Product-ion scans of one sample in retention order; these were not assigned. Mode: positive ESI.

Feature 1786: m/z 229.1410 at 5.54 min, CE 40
Peak m/z,Relative
67.886,2
69.070,6
70.065,5
94.076,3
126.865,3
169.049,3
186.780,3
197.129,5
212.937,3
225.941,3
229.141,100

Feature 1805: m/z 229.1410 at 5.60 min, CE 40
Peak m/z,Relative
61.903,3
67.054,3
81.037,2
81.070,3
97.101,4
105.069,2
105.938,3
111.029,3
131.974,2
153.940,2
208.944,4
229.141,100

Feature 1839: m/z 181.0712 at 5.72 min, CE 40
Peak m/z,Relative
55.055,17
55.935,33
79.054,25
91.054,19
93.070,28
121.101,19
124.051,31
135.081,16
152.907,22
153.908,23
167.056,61
181.072,100

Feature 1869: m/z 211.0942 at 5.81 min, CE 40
Peak m/z,Relative
70.065,43
71.049,19
81.070,25
94.029,18
95.086,23
98.060,21
98.064,17
105.034,25
105.070,21
109.101,17
114.055,20
151.112,23
189.186,18
192.985,18
211.094,100

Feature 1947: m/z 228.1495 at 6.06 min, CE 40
Peak m/z,Relative
73.922,76
86.068,78
203.939,100

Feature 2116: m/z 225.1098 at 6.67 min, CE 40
Peak m/z,Relative
69.070,12
91.055,14
93.070,27
94.073,26
95.049,16
122.068,21
137.097,10
165.091,11
166.058,26
183.912,10
222.065,12
225.110,100

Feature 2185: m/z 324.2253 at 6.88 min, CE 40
Peak m/z,Relative
54.779,3
70.436,3
75.326,3
81.437,3
89.460,3
105.034,6
119.373,3
142.641,4
249.194,81
255.526,4
324.225,100

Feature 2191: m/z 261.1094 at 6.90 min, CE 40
Peak m/z,Relative
261.109,100
261.144,1

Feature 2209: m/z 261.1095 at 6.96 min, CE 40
Peak m/z,Relative
55.029,2
63.077,2
76.970,2
84.960,3
261.109,100

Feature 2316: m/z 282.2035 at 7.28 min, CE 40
Peak m/z,Relative
250.177,100
282.203,56

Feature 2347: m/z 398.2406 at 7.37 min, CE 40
Peak m/z,Relative
382.211,1
398.240,100

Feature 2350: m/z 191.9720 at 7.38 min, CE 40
Peak m/z,Relative
56.908,34
60.012,31
60.949,33
90.948,58
105.070,85
119.975,44
132.959,35
133.065,100
149.026,39
163.977,54
163.988,47

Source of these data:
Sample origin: Homo sapiens
Instrument: Thermo Q Exactive HF-X Orbitrap
Material: monocytes (cultured cells)
Treatment: beta-glucan
Method: reversed phase C18, positive mode
Sample: chromatography: Reversed phase; ACQUITY UPLC BEH C18 (100 x 2.1mm,1.7um); sample source: Cultured cells
Dataset: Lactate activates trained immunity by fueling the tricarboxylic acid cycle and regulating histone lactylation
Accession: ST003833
